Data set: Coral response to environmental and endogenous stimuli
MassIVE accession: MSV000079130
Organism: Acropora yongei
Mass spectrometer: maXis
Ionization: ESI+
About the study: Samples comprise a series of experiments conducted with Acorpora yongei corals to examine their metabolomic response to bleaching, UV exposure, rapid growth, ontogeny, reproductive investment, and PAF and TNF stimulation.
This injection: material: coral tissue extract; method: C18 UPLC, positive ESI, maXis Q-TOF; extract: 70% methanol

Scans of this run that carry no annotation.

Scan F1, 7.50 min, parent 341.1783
#MZ | rel. int.
111.9828 | 198
112.9835 | 112
128.9805 | 114
137.0497 | 116
143.0075 | 130
155.0431 | 112
163.0369 | 121
169.0287 | 110
175.1163 | 148
178.0225 | 112
184.0417 | 114
210.0614 | 112
236.0761 | 189
251.0919 | 255
263.0956 | 159
276.0999 | 110
294.1056 | 112
341.1791 | 999

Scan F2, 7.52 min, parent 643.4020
#MZ | rel. int.
137.1011 | 100
183.1170 | 116
204.1134 | 106
205.1582 | 88
218.0214 | 135
241.0929 | 106
245.1171 | 114
325.2115 | 98
341.1773 | 999
342.1856 | 270
353.2162 | 82
353.2536 | 163
359.1853 | 80
360.1864 | 123
381.1524 | 110
405.2013 | 141
423.7484 | 170
585.4617 | 100

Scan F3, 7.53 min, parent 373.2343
#MZ | rel. int.
98.9816 | 134
105.0677 | 154
117.0709 | 182
119.0798 | 127
135.0906 | 148
151.1135 | 127
155.0680 | 127
163.0743 | 127
169.1039 | 227
185.1126 | 191
201.0938 | 136
221.0836 | 143
245.1142 | 999
246.1216 | 184
255.0877 | 134
259.1229 | 129
283.2523 | 127
332.2695 | 154

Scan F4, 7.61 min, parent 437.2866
#MZ | rel. int.
148.9779 | 130
162.0085 | 130
221.1133 | 221
222.1250 | 128
223.1673 | 117
233.7549 | 128
240.9074 | 188
242.2003 | 123
251.1234 | 134
261.2234 | 119
289.1268 | 136
307.8809 | 162
332.1905 | 117
332.3706 | 160
349.1996 | 460
403.2797 | 999
404.2878 | 283
417.3123 | 143

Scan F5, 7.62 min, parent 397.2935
#MZ | rel. int.
107.0886 | 264
111.0427 | 608
123.0794 | 494
125.0570 | 999
135.0798 | 384
137.0607 | 681
137.1313 | 274
145.0990 | 311
147.1147 | 244
153.1271 | 378
175.8887 | 277
179.1083 | 354
179.1423 | 618
181.1224 | 515
195.1424 | 424
249.1817 | 398
277.1718 | 241
307.2206 | 281

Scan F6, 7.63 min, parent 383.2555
#MZ | rel. int.
105.0696 | 999
109.0997 | 545
119.0948 | 518
125.0199 | 627
126.1349 | 545
136.1193 | 581
145.0903 | 581
150.1290 | 518
157.1066 | 608
160.1066 | 509
172.1163 | 572
192.1144 | 599
279.1804 | 581
313.2431 | 536
318.9005 | 663
323.0864 | 563
330.2405 | 581
383.2568 | 736

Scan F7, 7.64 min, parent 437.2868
#MZ | rel. int.
107.9656 | 169
147.0361 | 103
150.0266 | 90
155.0331 | 91
156.0855 | 95
175.1478 | 120
189.1277 | 124
291.9388 | 120
292.8917 | 105
299.1920 | 97
349.1968 | 440
359.1575 | 110
403.2808 | 999
404.2847 | 317
404.3400 | 97
405.2917 | 97
419.2780 | 156
421.2771 | 90

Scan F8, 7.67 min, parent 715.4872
#MZ | rel. int.
181.0919 | 142
184.0744 | 148
262.9277 | 176
303.2298 | 162
355.2220 | 999
356.2260 | 435
359.2482 | 151
360.9136 | 145
372.8943 | 142
379.2224 | 184
380.2236 | 181
380.3521 | 204
382.2680 | 148
383.2641 | 215
384.2640 | 181
428.8555 | 159
518.2051 | 145
609.2794 | 151

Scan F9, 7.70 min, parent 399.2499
#MZ | rel. int.
105.0697 | 123
107.9657 | 125
119.0820 | 123
143.0814 | 150
145.1024 | 117
157.1043 | 134
161.1359 | 127
170.0939 | 105
170.1899 | 109
175.1480 | 109
273.1447 | 999
274.1535 | 156
275.1471 | 193
280.8891 | 117
286.2477 | 111
287.1339 | 123
314.8870 | 113
360.2941 | 109

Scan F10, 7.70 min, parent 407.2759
#MZ | rel. int.
104.1050 | 96
145.1024 | 84
149.0217 | 81
163.1454 | 76
174.9900 | 98
193.1615 | 87
221.1385 | 79
265.1366 | 81
281.1708 | 238
293.1373 | 81
295.1519 | 344
296.1540 | 92
317.2114 | 76
318.1017 | 82
321.2151 | 76
349.8766 | 76
359.2900 | 78
407.2768 | 999

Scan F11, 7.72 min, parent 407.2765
#MZ | rel. int.
104.1051 | 110
109.0978 | 107
117.0688 | 77
149.0230 | 80
169.0496 | 111
182.1247 | 102
242.9167 | 88
250.1125 | 88
255.1228 | 76
282.1781 | 119
293.2603 | 83
295.1512 | 474
296.1566 | 128
318.2227 | 80
323.1873 | 82
332.2950 | 74
359.2526 | 76
407.2740 | 999

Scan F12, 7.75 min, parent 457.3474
#MZ | rel. int.
107.9719 | 142
136.1241 | 122
178.0147 | 144
197.0867 | 144
212.1000 | 174
220.9373 | 133
238.8855 | 155
267.1235 | 131
295.1936 | 237
296.1948 | 152
301.0162 | 150
313.2078 | 128
314.2029 | 120
331.2152 | 155
339.2232 | 139
380.2361 | 122
455.1961 | 163
457.3477 | 999

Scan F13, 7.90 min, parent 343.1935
#MZ | rel. int.
93.0692 | 205
95.0844 | 169
107.0474 | 178
110.9777 | 169
117.0722 | 232
119.0841 | 178
121.0664 | 172
128.0623 | 196
129.0704 | 296
153.0177 | 187
167.0358 | 184
167.0680 | 187
181.1026 | 187
193.0556 | 338
206.0655 | 172
223.0658 | 178
236.0700 | 184
343.1925 | 999

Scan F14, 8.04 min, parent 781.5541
#MZ | rel. int.
273.1462 | 88
385.2719 | 113
401.2658 | 54
403.2822 | 999
404.2853 | 229
405.2835 | 44

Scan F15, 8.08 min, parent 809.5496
#MZ | rel. int.
184.0662 | 140
215.1016 | 145
226.9591 | 127
336.9180 | 110
378.9178 | 145
385.2547 | 142
403.2834 | 735
404.2849 | 556
405.2811 | 112
427.2446 | 451
428.2533 | 262
429.2597 | 999
430.2578 | 319
431.2455 | 142
431.3433 | 157
501.3427 | 137
806.5680 | 174
807.4952 | 174

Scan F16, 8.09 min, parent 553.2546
#MZ | rel. int.
107.9657 | 130
149.0193 | 96
153.0548 | 126
166.0895 | 115
181.0599 | 124
182.1676 | 94
199.1062 | 102
243.9318 | 100
257.1291 | 89
262.9215 | 109
297.8171 | 109
339.3002 | 98
360.1808 | 119
367.3158 | 102
485.3461 | 89
497.2516 | 96
506.1668 | 89
553.2565 | 999

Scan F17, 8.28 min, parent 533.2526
#MZ | rel. int.
123.1182 | 90
237.1111 | 102
289.2592 | 97
301.1027 | 99
355.2315 | 87
370.6731 | 111
431.3242 | 121
487.2423 | 148
500.1985 | 123
506.2566 | 176
515.2415 | 999
516.2468 | 607
517.2483 | 140
518.2304 | 181
519.2277 | 92
530.3817 | 90
531.3817 | 188
533.2532 | 760

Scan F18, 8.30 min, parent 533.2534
#MZ | rel. int.
164.1079 | 157
193.0897 | 175
210.9106 | 157
227.2052 | 157
243.9444 | 154
253.1051 | 160
257.2506 | 191
313.2015 | 172
361.1298 | 154
431.3244 | 163
446.2521 | 157
501.2184 | 166
506.2478 | 154
515.2448 | 999
516.2480 | 218
531.3713 | 175
531.4227 | 151
533.2557 | 621

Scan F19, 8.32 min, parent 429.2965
#MZ | rel. int.
158.9657 | 253
168.1116 | 154
176.1451 | 179
260.0832 | 113
295.1513 | 135
301.2236 | 166
311.2954 | 135
313.2049 | 135
331.2111 | 130
343.2194 | 128
389.0768 | 133
389.2978 | 123
411.2870 | 999
412.2881 | 403
413.2793 | 224
413.3070 | 135
427.3439 | 601
429.2902 | 210

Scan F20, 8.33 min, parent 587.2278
#MZ | rel. int.
163.0718 | 50
273.1848 | 49
426.9666 | 62
429.2973 | 55
431.1641 | 48
449.3769 | 49
455.2201 | 73
482.2066 | 52
483.1999 | 48
511.2077 | 121
512.2150 | 62
513.2029 | 60
516.2371 | 47
527.2119 | 89
543.2462 | 88
544.2376 | 137
585.7274 | 50
587.2289 | 999

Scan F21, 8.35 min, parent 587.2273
#MZ | rel. int.
178.9560 | 60
232.0968 | 71
288.9208 | 63
369.1880 | 72
403.7646 | 69
457.1729 | 69
483.2187 | 63
484.2084 | 95
486.3509 | 73
511.2040 | 119
512.1931 | 61
527.2021 | 111
538.6127 | 65
543.2285 | 187
544.2352 | 107
546.2558 | 76
585.1539 | 69
587.2301 | 999

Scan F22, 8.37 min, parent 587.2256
#MZ | rel. int.
145.0978 | 105
192.1451 | 112
194.9359 | 105
236.0673 | 117
280.9094 | 107
318.2440 | 120
334.8866 | 105
382.8525 | 110
393.8768 | 122
484.2160 | 166
499.3711 | 112
510.4431 | 142
511.2080 | 271
511.2843 | 105
512.2408 | 173
543.2323 | 239
584.3312 | 125
587.2302 | 999

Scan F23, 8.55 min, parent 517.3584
#MZ | rel. int.
95.0825 | 161
97.0252 | 161
112.0800 | 158
123.9387 | 146
139.1453 | 152
149.0218 | 167
158.9673 | 245
189.0185 | 158
219.1160 | 167
224.1288 | 155
279.1509 | 161
298.9344 | 137
381.2909 | 140
444.3872 | 155
485.3312 | 152
499.3503 | 152
515.3934 | 149
517.3589 | 999

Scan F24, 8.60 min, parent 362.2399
#MZ | rel. int.
98.9716 | 115
107.9699 | 190
109.0645 | 103
109.1040 | 171
145.0929 | 50
149.0229 | 514
153.9869 | 93
158.9674 | 159
179.1439 | 125
183.0658 | 68
193.1505 | 81
224.1496 | 168
226.9472 | 100
277.1362 | 56
307.2320 | 146
347.2201 | 100
362.2405 | 999

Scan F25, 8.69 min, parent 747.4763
#MZ | rel. int.
200.9562 | 156
268.9479 | 190
289.1777 | 197
294.9335 | 190
294.9595 | 232
301.1369 | 173
301.2094 | 169
304.9164 | 152
336.9399 | 156
359.2861 | 200
384.8717 | 218
385.1763 | 197
385.2359 | 999
386.2368 | 650
393.3123 | 162
456.8618 | 197
466.2722 | 159
472.9093 | 197

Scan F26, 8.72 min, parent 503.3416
#MZ | rel. int.
135.0535 | 171
160.9995 | 189
174.1355 | 192
223.0901 | 189
253.1366 | 168
291.1508 | 168
301.1405 | 154
345.2759 | 164
365.2368 | 136
445.3231 | 126
447.2307 | 147
447.3665 | 150
471.3174 | 147
486.3243 | 122
500.3718 | 213
501.3249 | 143
501.3816 | 175
503.3466 | 999

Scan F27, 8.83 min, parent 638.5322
#MZ | rel. int.
123.1136 | 151
151.1476 | 202
152.1525 | 131
172.0722 | 124
189.1580 | 124
193.1615 | 337
195.1414 | 137
226.9546 | 140
232.9099 | 117
239.1624 | 120
265.1754 | 142
296.1879 | 131
364.9022 | 135
375.2040 | 153
410.4782 | 133
461.1042 | 146
536.1626 | 129
638.5323 | 999

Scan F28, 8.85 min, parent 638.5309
#MZ | rel. int.
110.1020 | 141
123.9409 | 149
141.9529 | 131
151.1484 | 149
193.1601 | 136
215.1058 | 125
223.0961 | 123
267.2113 | 144
268.9382 | 146
279.1940 | 131
295.1866 | 123
296.2003 | 123
301.9249 | 144
381.2806 | 128
404.2884 | 165
410.2202 | 131
420.2530 | 128
638.5346 | 999

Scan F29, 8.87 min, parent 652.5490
#MZ | rel. int.
135.0027 | 103
174.1276 | 119
174.9532 | 139
177.1104 | 132
226.9468 | 159
268.1589 | 139
284.9295 | 103
309.1995 | 184
312.8527 | 150
328.1612 | 108
337.2359 | 146
380.9195 | 148
385.2326 | 119
396.3156 | 200
409.2818 | 137
649.4406 | 108
650.5352 | 175
652.5477 | 999

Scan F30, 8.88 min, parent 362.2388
#MZ | rel. int.
121.0993 | 105
123.0762 | 105
131.8694 | 37
151.0744 | 119
158.9606 | 60
169.0495 | 126
233.1227 | 144
240.0651 | 85
334.1512 | 112
362.2399 | 999

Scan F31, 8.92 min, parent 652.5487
#MZ | rel. int.
144.1023 | 102
150.1245 | 131
157.1319 | 108
165.1653 | 169
166.1640 | 104
200.9540 | 120
207.1855 | 106
208.1783 | 110
226.9525 | 149
241.1458 | 102
268.2732 | 96
309.2099 | 130
327.1420 | 181
465.2036 | 104
589.1664 | 108
611.4341 | 96
647.3786 | 100
652.5531 | 999

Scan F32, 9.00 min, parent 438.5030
#MZ | rel. int.
129.9862 | 58
163.0694 | 64
184.0204 | 58
186.0101 | 60
190.1201 | 65
192.9377 | 80
212.0277 | 63
214.2533 | 62
237.1173 | 56
239.0703 | 63
242.2882 | 79
242.8484 | 60
249.0719 | 57
253.1051 | 57
266.2885 | 61
281.1129 | 57
436.4398 | 67
438.5020 | 999

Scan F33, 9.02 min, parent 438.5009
#MZ | rel. int.
155.0111 | 29
164.0721 | 33
170.0032 | 31
186.2166 | 31
195.1443 | 24
204.0169 | 27
213.9737 | 22
214.2532 | 35
232.9071 | 33
240.2564 | 21
242.2812 | 59
265.2243 | 25
271.3199 | 31
357.1358 | 27
363.2915 | 25
364.2869 | 42
399.2467 | 38
438.5024 | 999

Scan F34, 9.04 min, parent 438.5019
#MZ | rel. int.
167.1402 | 17
171.1051 | 24
186.2272 | 25
190.0954 | 19
214.2559 | 22
215.2594 | 19
215.8583 | 20
242.2857 | 38
243.2901 | 22
270.3109 | 44
293.1375 | 25
327.2462 | 25
363.2913 | 18
364.2929 | 20
371.1714 | 26
417.9107 | 19
436.1944 | 17
438.5027 | 999

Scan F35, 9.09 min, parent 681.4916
#MZ | rel. int.
120.9634 | 182
164.0088 | 683
226.9546 | 185
322.8795 | 182
393.2883 | 191
395.2483 | 210
448.8622 | 200
522.4685 | 160
540.4775 | 999
540.5773 | 175
541.4758 | 391
558.4883 | 348
559.4684 | 166
559.4983 | 445
638.4544 | 501
639.4570 | 341
673.2896 | 172
678.5344 | 235

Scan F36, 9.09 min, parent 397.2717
#MZ | rel. int.
150.1248 | 138
175.9523 | 84
176.9834 | 124
191.1752 | 110
210.1770 | 101
215.1040 | 999
216.1025 | 150
247.0438 | 122
330.1796 | 120
358.1669 | 110
395.2246 | 68

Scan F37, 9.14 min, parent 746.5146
#MZ | rel. int.
158.9621 | 207
200.9517 | 221
226.9439 | 150
241.2413 | 221
245.9345 | 146
288.9173 | 166
294.9323 | 214
336.9343 | 255
363.2884 | 190
385.2312 | 150
393.2892 | 204
404.9139 | 180
419.2541 | 156
541.6697 | 228
577.2230 | 150
608.8821 | 156
709.3705 | 166
746.5148 | 999

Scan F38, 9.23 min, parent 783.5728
#MZ | rel. int.
184.0731 | 106
393.2982 | 999
394.2985 | 273
395.3026 | 43
413.2651 | 597
414.2669 | 190

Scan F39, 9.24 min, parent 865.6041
#MZ | rel. int.
226.9488 | 95
371.9041 | 113
378.8909 | 86
393.2974 | 883
394.3012 | 282
395.3191 | 120
413.2693 | 107
454.8653 | 80
473.3101 | 97
495.2994 | 999
496.3025 | 474
496.4002 | 109
497.3233 | 119
502.8191 | 90
523.3423 | 76
684.0579 | 75
758.2554 | 75
796.5000 | 76

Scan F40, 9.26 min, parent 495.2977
#MZ | rel. int.
111.0543 | 105
150.1952 | 136
158.9633 | 105
204.9732 | 113
211.0869 | 113
226.9505 | 119
263.1638 | 82
280.9662 | 105
318.7910 | 98
390.3498 | 109
393.2451 | 96
419.2871 | 82
446.8241 | 79
448.0870 | 107
456.3820 | 79
469.2515 | 75
493.4164 | 88
495.2969 | 999

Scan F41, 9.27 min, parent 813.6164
#MZ | rel. int.
185.0748 | 215
200.9506 | 223
268.9460 | 141
294.9360 | 240
336.9258 | 271
345.1653 | 175
362.9209 | 181
367.2062 | 152
443.3137 | 999
444.3145 | 612
454.8697 | 158
472.8896 | 133
475.2022 | 164
504.3645 | 150
755.4962 | 195
755.5509 | 175
809.5897 | 138
811.3914 | 189

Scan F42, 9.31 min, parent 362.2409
#MZ | rel. int.
90.9789 | 51
122.9725 | 121
123.1182 | 109
135.0537 | 86
149.0233 | 127
158.9610 | 102
159.1013 | 72
161.0174 | 111
179.1478 | 79
184.8935 | 102
226.9534 | 195
360.4344 | 67
362.2375 | 999

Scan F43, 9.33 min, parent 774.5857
#MZ | rel. int.
184.0771 | 124
194.0893 | 102
200.9525 | 141
226.9496 | 199
232.8980 | 104
247.0971 | 108
294.9326 | 108
336.9205 | 112
379.9047 | 114
393.2964 | 160
403.2891 | 108
407.2915 | 104
428.3042 | 112
430.9277 | 118
432.8467 | 162
439.3466 | 151
439.5051 | 116
774.5923 | 999

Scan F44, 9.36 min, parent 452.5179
#MZ | rel. int.
104.9963 | 91
107.9637 | 111
128.9468 | 100
135.0027 | 75
182.8963 | 61
207.1298 | 80
242.2811 | 68
257.1547 | 70
271.2343 | 57
282.1414 | 57
289.2151 | 50
301.1457 | 84
348.2704 | 82
371.2173 | 50
385.1766 | 93
447.3708 | 64
449.0098 | 64
452.5194 | 999

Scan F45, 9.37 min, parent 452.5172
#MZ | rel. int.
182.1512 | 85
184.8904 | 97
186.2198 | 99
189.0264 | 95
203.0483 | 72
221.1205 | 85
237.2241 | 91
242.2745 | 83
265.1395 | 54
278.9909 | 62
318.9041 | 85
334.7731 | 87
335.2466 | 62
343.1856 | 50
413.2811 | 93
435.3295 | 54
450.3807 | 50
452.5173 | 999

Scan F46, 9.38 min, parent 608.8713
#MZ | rel. int.
158.9629 | 210
200.9521 | 999
201.1274 | 152
215.0984 | 145
226.9451 | 278
256.2392 | 164
301.2092 | 139
304.9858 | 148
336.9285 | 145
385.2347 | 213
413.2525 | 130
447.9092 | 139
466.2118 | 161
468.3197 | 170
472.8354 | 133
490.3742 | 139
517.3038 | 155
576.4002 | 136

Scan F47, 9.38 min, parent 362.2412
#MZ | rel. int.
109.0997 | 119
123.0760 | 114
135.0738 | 126
137.0963 | 128
149.0240 | 131
149.0944 | 145
158.9627 | 236
160.9690 | 133
177.1287 | 119
178.1260 | 145
179.1387 | 105
180.1423 | 107
191.0731 | 114
213.0747 | 126
305.2083 | 107
325.3619 | 131
344.2408 | 117
362.2404 | 999

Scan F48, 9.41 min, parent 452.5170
#MZ | rel. int.
133.0259 | 184
138.0675 | 110
142.9791 | 142
214.2472 | 125
234.1203 | 208
253.0637 | 151
293.0964 | 95
301.1336 | 240
303.1399 | 107
347.2868 | 169
362.2687 | 92
378.4104 | 113
385.1765 | 136
392.2426 | 154
413.2610 | 113
450.2328 | 178
452.5180 | 999

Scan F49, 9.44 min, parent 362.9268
#MZ | rel. int.
102.9529 | 738
104.9685 | 658
123.0829 | 522
135.1184 | 533
137.0919 | 579
149.0242 | 658
158.9636 | 896
159.9710 | 636
177.1290 | 999
180.1400 | 500
181.1484 | 601
187.1190 | 500
205.1669 | 613
226.9624 | 658
230.0605 | 522
273.1782 | 636
334.2495 | 500
361.1750 | 522

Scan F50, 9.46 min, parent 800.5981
#MZ | rel. int.
132.0957 | 84
184.0729 | 147
216.9301 | 92
221.1267 | 90
379.8093 | 81
379.9257 | 85
390.8608 | 98
392.9370 | 97
399.2425 | 90
423.4454 | 103
444.8236 | 89
446.9091 | 121
466.5433 | 87
591.4190 | 93
715.4260 | 92
768.7471 | 92
798.5903 | 82
800.6006 | 999

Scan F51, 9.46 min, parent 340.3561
#MZ | rel. int.
114.0926 | 172
116.1124 | 131
130.1291 | 114
135.0027 | 119
169.0806 | 106
197.0728 | 80
233.2320 | 114
256.2778 | 150
275.1552 | 63
324.1251 | 94
324.1501 | 133
338.3441 | 114
340.3573 | 999

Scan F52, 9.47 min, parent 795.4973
#MZ | rel. int.
158.9614 | 331
184.0707 | 242
200.9551 | 139
226.9506 | 174
234.9128 | 139
284.9395 | 139
294.9400 | 310
298.8586 | 142
377.2616 | 142
378.9217 | 174
505.4239 | 136
514.8903 | 165
527.0546 | 154
592.8024 | 183
601.3627 | 281
669.4941 | 160
747.8950 | 163
795.5074 | 999

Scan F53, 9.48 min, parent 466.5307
#MZ | rel. int.
129.9861 | 40
162.0163 | 37
194.9330 | 68
195.0969 | 33
214.2473 | 33
215.0841 | 36
242.2819 | 38
249.0936 | 32
267.1170 | 30
294.3072 | 40
307.1797 | 32
335.1487 | 37
368.1790 | 32
385.1844 | 32
392.2943 | 30
427.2625 | 37
463.9163 | 36
466.5327 | 999

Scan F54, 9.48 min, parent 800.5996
#MZ | rel. int.
105.1044 | 73
158.9684 | 65
159.9684 | 67
184.0688 | 92
185.0787 | 69
215.1746 | 73
226.9572 | 106
235.1416 | 82
269.9608 | 77
457.8793 | 75
463.8906 | 69
524.8182 | 71
532.9052 | 79
591.2884 | 69
617.4568 | 70
709.8000 | 66
798.5623 | 73
800.5995 | 999

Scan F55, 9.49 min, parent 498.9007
#MZ | rel. int.
90.9788 | 134
97.0605 | 140
158.9619 | 999
162.9396 | 117
216.2531 | 159
223.0931 | 165
226.9530 | 142
229.0085 | 137
236.1375 | 174
294.9460 | 145
297.1032 | 128
301.2131 | 122
336.7975 | 125
382.2334 | 145
411.2852 | 114
464.2550 | 151
481.2904 | 168
496.3867 | 182

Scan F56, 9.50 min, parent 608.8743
#MZ | rel. int.
158.9620 | 181
200.9519 | 999
226.9486 | 325
227.9406 | 198
249.1785 | 154
271.9788 | 144
273.1057 | 178
276.2622 | 188
276.9308 | 154
307.1448 | 161
336.9315 | 260
415.1972 | 137
441.2505 | 175
447.8381 | 188
477.3343 | 157
481.3384 | 195
525.2108 | 202
606.3705 | 171

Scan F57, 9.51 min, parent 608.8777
#MZ | rel. int.
134.9992 | 179
200.8811 | 143
200.9492 | 999
201.9583 | 135
217.1233 | 182
226.9475 | 154
235.1294 | 149
237.1601 | 154
241.1363 | 151
265.9669 | 151
271.2475 | 146
309.1396 | 154
320.8765 | 176
337.8685 | 160
376.2226 | 151
393.3001 | 195
457.8411 | 168
606.3903 | 143

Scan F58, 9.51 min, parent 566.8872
#MZ | rel. int.
158.9617 | 394
174.9480 | 114
216.1127 | 129
224.0484 | 156
226.9504 | 999
239.0302 | 220
294.9358 | 262
357.1770 | 205
361.1599 | 102
361.2393 | 105
391.2426 | 153
410.2245 | 108
411.2247 | 129
426.2266 | 196
434.3176 | 126
507.3049 | 108
549.4979 | 138
564.3952 | 165

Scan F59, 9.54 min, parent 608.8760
#MZ | rel. int.
107.9679 | 147
135.0050 | 215
171.1051 | 163
200.9524 | 999
201.9612 | 180
226.9502 | 170
234.1540 | 232
245.1083 | 144
270.9803 | 166
309.2412 | 137
336.9208 | 193
388.3038 | 166
393.2923 | 147
421.2289 | 140
463.2438 | 176
480.3698 | 147
605.3763 | 153
606.4149 | 206

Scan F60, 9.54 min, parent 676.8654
#MZ | rel. int.
161.0602 | 208
181.0868 | 163
200.9541 | 999
226.9498 | 365
265.2178 | 211
265.9702 | 227
267.0293 | 183
268.9463 | 150
280.8927 | 160
333.0499 | 173
336.9293 | 368
337.8576 | 163
339.1758 | 166
404.9132 | 183
456.0205 | 166
467.5241 | 173
516.4903 | 205
553.2317 | 160

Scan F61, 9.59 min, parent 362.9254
#MZ | rel. int.
59.9227 | 139
158.9636 | 999
160.0917 | 135
163.1098 | 189
226.9511 | 586
230.0577 | 157
233.1074 | 183
240.2686 | 161
263.1991 | 186
294.9357 | 161
303.1850 | 148
304.1595 | 135
318.3147 | 180
319.2350 | 142
345.2463 | 139
347.1904 | 151
361.2063 | 161
361.2473 | 302

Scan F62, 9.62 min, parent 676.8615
#MZ | rel. int.
132.9892 | 66
135.0027 | 78
200.9521 | 999
217.9392 | 64
295.9448 | 70
301.9008 | 73
307.1134 | 63
327.9340 | 93
336.9272 | 177
337.0568 | 67
368.8857 | 63
398.9045 | 77
436.2357 | 80
446.7900 | 68
514.8947 | 68
537.5276 | 84
538.2615 | 63
673.6095 | 81

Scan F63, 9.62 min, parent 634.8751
#MZ | rel. int.
158.9649 | 349
159.9659 | 128
226.9532 | 999
228.9607 | 128
281.9445 | 122
292.9091 | 165
294.8742 | 185
294.9430 | 122
294.9836 | 131
320.9512 | 185
321.1616 | 128
363.2921 | 185
370.7840 | 148
370.8262 | 125
432.7511 | 128
466.5544 | 145
513.1486 | 142
632.4558 | 131

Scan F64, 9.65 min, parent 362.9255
#MZ | rel. int.
90.9787 | 282
122.9833 | 442
143.1146 | 307
149.0276 | 282
158.9624 | 999
162.1250 | 378
162.9369 | 314
179.1436 | 448
226.9566 | 282
230.0605 | 397
261.1976 | 333
269.3004 | 339
281.2559 | 307
284.2990 | 314
307.2247 | 295
319.1387 | 295
361.1518 | 391
361.2463 | 333

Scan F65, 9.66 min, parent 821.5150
#MZ | rel. int.
158.9648 | 134
184.0768 | 119
226.9458 | 238
265.1104 | 121
336.9278 | 115
352.9256 | 113
362.9339 | 140
388.2797 | 113
394.3264 | 115
411.8782 | 109
471.4085 | 121
480.8665 | 113
485.3456 | 107
543.2822 | 171
554.3267 | 218
613.4144 | 138
808.6031 | 121
821.5099 | 999

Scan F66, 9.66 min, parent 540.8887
#MZ | rel. int.
158.9625 | 176
197.1144 | 112
200.9525 | 999
201.9496 | 101
203.2498 | 117
218.9655 | 99
254.1410 | 115
295.1269 | 123
336.8555 | 107
337.9376 | 245
386.8614 | 115
404.9206 | 141
497.2822 | 123
510.8335 | 107
538.4179 | 163
538.5842 | 200
538.7966 | 179
539.3445 | 128

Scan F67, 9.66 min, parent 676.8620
#MZ | rel. int.
158.9619 | 114
200.9508 | 999
242.8542 | 92
257.1384 | 98
259.9352 | 100
270.9792 | 116
272.2510 | 144
336.9262 | 223
337.8388 | 100
337.9376 | 104
391.1279 | 104
393.3075 | 136
404.9149 | 142
465.3056 | 124
476.8730 | 112
523.2641 | 138
533.4238 | 94
673.4786 | 96

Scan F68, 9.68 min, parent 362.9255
#MZ | rel. int.
90.9744 | 308
132.9822 | 111
158.9641 | 999
182.9014 | 102
185.8902 | 135
226.8749 | 135
226.9493 | 538
242.0546 | 147
284.2810 | 156
300.8673 | 209
303.2851 | 108
307.2211 | 105
311.2281 | 170
331.2865 | 126
347.2122 | 153
361.1660 | 129
361.2433 | 332
361.3181 | 159

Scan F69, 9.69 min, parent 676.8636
#MZ | rel. int.
123.0451 | 192
150.1241 | 182
158.9604 | 165
200.9505 | 999
226.9536 | 559
252.8735 | 182
265.9614 | 212
268.9425 | 169
294.8636 | 192
309.1601 | 228
310.9332 | 175
325.2542 | 172
336.9245 | 232
387.8993 | 192
404.9164 | 169
425.1706 | 175
466.5246 | 179
641.8494 | 169

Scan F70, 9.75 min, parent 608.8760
#MZ | rel. int.
158.9645 | 91
200.9518 | 999
201.9563 | 193
211.0926 | 93
226.9518 | 159
227.9466 | 91
252.8770 | 119
265.9571 | 93
269.8693 | 85
270.9808 | 106
282.2818 | 115
336.9246 | 172
337.9313 | 96
342.2650 | 106
430.8324 | 96
554.1493 | 102
573.3662 | 106
607.3755 | 143

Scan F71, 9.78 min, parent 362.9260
#MZ | rel. int.
150.1293 | 380
152.9983 | 358
158.9659 | 999
159.9711 | 447
175.1456 | 298
184.8881 | 395
205.1328 | 127
207.1701 | 380
230.0640 | 186
240.0653 | 298
242.0583 | 470
284.2952 | 261
307.2428 | 246
345.2393 | 336

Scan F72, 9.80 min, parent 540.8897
#MZ | rel. int.
124.0851 | 130
158.0863 | 114
158.9608 | 181
183.1064 | 98
200.9516 | 999
200.9811 | 102
209.0823 | 92
242.9261 | 106
253.1084 | 92
264.2724 | 137
266.9742 | 106
268.9581 | 98
313.2685 | 94
369.1577 | 94
441.3053 | 92
471.3313 | 98
520.5738 | 106
538.6085 | 106

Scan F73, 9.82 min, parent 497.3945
#MZ | rel. int.
129.8636 | 22
141.0486 | 21
158.9640 | 140
159.9608 | 20
172.0983 | 17
179.0704 | 17
182.8855 | 20
207.1098 | 18
226.9542 | 175
277.1561 | 27
292.9228 | 26
352.7302 | 19
406.2758 | 21
428.2010 | 22
479.2363 | 18
494.5677 | 26
495.5047 | 19
497.3954 | 999

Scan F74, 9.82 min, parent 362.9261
#MZ | rel. int.
90.9769 | 145
129.9839 | 129
153.0154 | 121
158.9635 | 999
162.9142 | 121
165.0549 | 142
165.0856 | 126
226.9510 | 359
231.0186 | 177
241.2692 | 115
277.1991 | 150
289.1440 | 147
294.9401 | 126
309.2340 | 126
317.1406 | 121
361.1787 | 163
361.2409 | 228
361.3338 | 171
